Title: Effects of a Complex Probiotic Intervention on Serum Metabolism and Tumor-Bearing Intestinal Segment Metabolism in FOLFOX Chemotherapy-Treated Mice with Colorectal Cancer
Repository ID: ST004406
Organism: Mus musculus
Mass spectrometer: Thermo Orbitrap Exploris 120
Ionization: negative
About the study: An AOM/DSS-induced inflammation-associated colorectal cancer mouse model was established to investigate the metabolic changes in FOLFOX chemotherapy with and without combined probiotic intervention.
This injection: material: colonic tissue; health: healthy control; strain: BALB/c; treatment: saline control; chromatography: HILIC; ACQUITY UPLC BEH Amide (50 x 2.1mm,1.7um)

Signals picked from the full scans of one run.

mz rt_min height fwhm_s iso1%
360.105 2.96 1.7e5 3 -
151.026 2.96 1.7e5 10 -
142.998 2.96 1.7e5 10 -
283.067 2.97 1.3e6 3 -
162.939 2.97 8.9e5 3 -
72.993 2.97 5.3e5 5 -
117.019 2.97 4.6e5 7 -
171.077 2.97 4.1e5 4 -
381.044 2.97 2.4e5 3 -
452.021 2.97 1.9e5 2 -
299.016 2.97 1.6e5 3 -
116.035 2.98 1.0e6 3 -
350.868 2.98 8.7e5 2 -
119.034 2.98 2.4e5 3 -
172.957 2.98 1.9e5 3 -
155.020 3.00 8.3e5 2 -
208.072 3.00 8.3e5 3 -
190.035 3.00 5.0e5 2 -
307.122 3.00 4.7e5 3 -
147.946 3.00 2.5e5 2 -
314.979 3.00 2.4e5 8 -
412.955 3.00 2.4e5 7 -
148.040 3.00 2.2e5 4 -
214.048 3.01 8.7e5 5 -
159.965 3.01 8.5e5 17 -
407.986 3.01 6.2e5 3 -
505.962 3.01 6.0e5 3 -
230.114 3.01 4.8e5 2 -
238.993 3.01 3.3e5 6 -
310.009 3.01 1.6e5 3 -
336.970 3.02 6.1e5 5 -
379.224 3.02 4.0e5 6 28
630.899 3.02 3.3e5 3 -
1071.654 3.02 2.2e5 3 -
510.933 3.02 2.2e5 5 -
228.063 3.02 2.1e5 6 -
436.944 3.02 2.1e5 4 -
381.240 3.02 1.9e5 5 -
788.269 3.02 1.9e5 5 61
956.195 3.02 1.7e5 5 -
172.985 3.02 1.6e5 5 -
922.697 3.02 1.6e5 5 -
736.792 3.03 1.6e6 3 69
552.894 3.03 1.6e6 3 -
940.804 3.03 1.3e6 3 28
834.769 3.03 1.2e6 3 -
1078.715 3.03 1.0e6 3 52
356.938 3.03 9.7e5 3 -
436.904 3.03 9.5e5 4 -
735.796 3.03 9.1e5 3 46
434.946 3.03 8.5e5 5 -
932.749 3.03 8.1e5 3 74
338.928 3.03 8.0e5 4 -
1001.701 3.03 7.7e5 3 -
187.000 3.03 7.4e5 6 -
903.725 3.03 7.3e5 3 55
748.850 3.03 7.3e5 3 -
953.709 3.03 7.0e5 5 87
71.875 3.03 7.0e5 3 -
952.713 3.03 6.6e5 3 -
690.807 3.03 6.4e5 4 -
833.774 3.03 6.1e5 3 -
534.881 3.03 6.1e5 3 -
1050.691 3.03 6.1e5 3 95
737.294 3.03 6.0e5 3 -
1178.685 3.03 5.5e5 3 -
786.282 3.03 5.3e5 3 -
532.923 3.03 5.2e5 4 -
835.271 3.03 4.9e5 3 73
1100.676 3.03 4.9e5 3 79
1082.695 3.03 4.7e5 4 -
353.208 3.03 4.6e5 5 19
902.728 3.03 4.5e5 3 -
884.259 3.03 4.4e5 3 -
1099.682 3.03 4.3e5 3 -
1040.778 3.03 4.2e5 3 -
438.902 3.03 3.9e5 3 -
494.955 3.03 3.9e5 6 -
687.310 3.03 3.9e5 3 -
688.305 3.03 3.9e5 4 -
401.208 3.03 3.7e5 5 -
377.208 3.03 3.2e5 5 -
1002.202 3.03 3.2e5 3 -
853.741 3.03 3.2e5 5 -
453.895 3.03 3.1e5 5 -
1051.194 3.03 3.0e5 3 193
1031.726 3.03 3.0e5 3 -
632.857 3.03 3.0e5 3 -
652.848 3.03 2.9e5 5 -
1119.647 3.03 2.9e5 3 -
715.791 3.03 2.8e5 3 -
1049.696 3.03 2.7e5 3 -
785.288 3.03 2.6e5 3 -
689.299 3.03 2.6e5 5 -
837.254 3.03 2.6e5 5 113
982.238 3.03 2.6e5 3 -
855.238 3.03 2.5e5 5 -
132.946 3.03 2.5e5 5 -
240.951 3.03 2.4e5 3 -
144.973 3.03 2.2e5 5 -
934.244 3.03 2.1e5 3 153
412.906 3.03 2.0e5 5 -
534.921 3.03 1.9e5 3 -
592.931 3.03 1.9e5 7 -
496.952 3.03 1.9e5 6 -
158.980 3.03 1.9e5 4 -
838.741 3.03 1.9e5 6 -
345.213 3.03 1.7e5 4 -
608.908 3.03 1.6e5 4 -
382.954 3.03 1.5e5 3 -
666.803 3.03 1.5e5 4 -
690.292 3.03 1.5e5 5 -
604.863 3.04 1.6e6 5 12
550.875 3.04 1.4e6 6 27
452.899 3.04 1.1e6 5 -
835.764 3.04 1.1e6 3 67
1002.697 3.04 8.9e5 3 84
787.774 3.04 8.7e5 3 -
886.745 3.04 8.5e5 3 -
984.722 3.04 8.5e5 3 -
854.737 3.04 6.9e5 3 -
855.732 3.04 6.5e5 5 -
738.290 3.04 5.4e5 3 -
1120.641 3.04 4.9e5 3 69
951.718 3.04 4.3e5 3 -
454.897 3.04 4.1e5 4 -
1003.197 3.04 4.1e5 3 183
396.978 3.04 3.6e5 7 33
953.214 3.04 3.4e5 3 94
510.882 3.04 3.3e5 5 -
1180.676 3.04 3.0e5 3 -
97.978 3.04 2.8e5 5 -
76.313 3.04 2.6e5 5 -
804.752 3.04 2.6e5 3 -
638.813 3.04 2.6e5 5 -
856.231 3.04 2.5e5 4 76
840.753 3.04 2.4e5 5 -
1118.651 3.04 2.4e5 3 -
986.709 3.04 2.4e5 3 -
592.831 3.04 2.4e5 6 -
639.808 3.04 2.3e5 6 -
789.754 3.04 2.3e5 7 -
171.006 3.04 2.3e5 6 -
536.880 3.04 2.3e5 3 -
170.969 3.04 2.3e5 6 -
985.712 3.04 2.2e5 4 -
1122.142 3.04 2.1e5 4 -
886.247 3.04 2.0e5 3 -
355.917 3.04 2.0e5 4 -
938.727 3.04 1.9e5 3 -
1070.662 3.04 1.8e5 3 -
1140.615 3.04 1.8e5 4 -
672.792 3.04 1.7e5 3 -
1152.640 3.04 1.7e5 3 -
905.716 3.05 6.0e5 3 -
756.760 3.05 5.4e5 5 -
805.747 3.05 5.0e5 5 79
856.725 3.05 4.4e5 5 -
755.765 3.05 3.9e5 5 -
202.938 3.05 3.2e5 4 -
706.775 3.05 3.1e5 5 -
742.776 3.05 2.8e5 7 -
906.215 3.05 2.6e5 4 102
1022.665 3.05 2.5e5 5 56
246.020 3.05 2.5e5 5 -
806.250 3.05 2.2e5 5 -
1072.650 3.05 2.2e5 4 -
1005.184 3.05 2.1e5 5 125
790.760 3.05 2.0e5 4 -
637.820 3.05 2.0e5 3 -
219.098 3.06 1.9e6 3 -
253.129 3.06 1.4e6 3 -
648.850 3.06 1.4e6 7 16
87.008 3.06 7.6e5 3 -
99.008 3.06 6.9e5 4 -
119.016 3.06 6.6e5 3 -
179.038 3.06 6.0e5 4 -
341.107 3.06 5.0e5 4 -
707.771 3.06 4.1e5 6 -
352.211 3.06 3.7e5 4 -
757.754 3.06 3.7e5 7 -
657.787 3.06 2.7e5 6 -
253.092 3.06 2.5e5 5 -
131.034 3.06 2.5e5 2 -
857.711 3.06 2.4e5 3 -
159.029 3.06 1.9e5 5 -
924.688 3.06 1.8e5 5 -
329.193 3.06 1.6e5 5 -
242.043 3.07 5.6e5 3 -
658.782 3.07 3.6e5 5 -
708.764 3.07 3.6e5 7 -
134.047 3.07 2.7e5 2 -
758.746 3.07 2.7e5 8 -
210.017 3.07 2.4e5 6 -
824.720 3.07 2.4e5 7 -
907.693 3.07 2.3e5 3 -
744.776 3.07 1.8e5 7 -
826.706 3.07 1.8e5 5 -
200.032 3.07 1.7e5 3 -
114.980 3.08 5.2e5 13 -
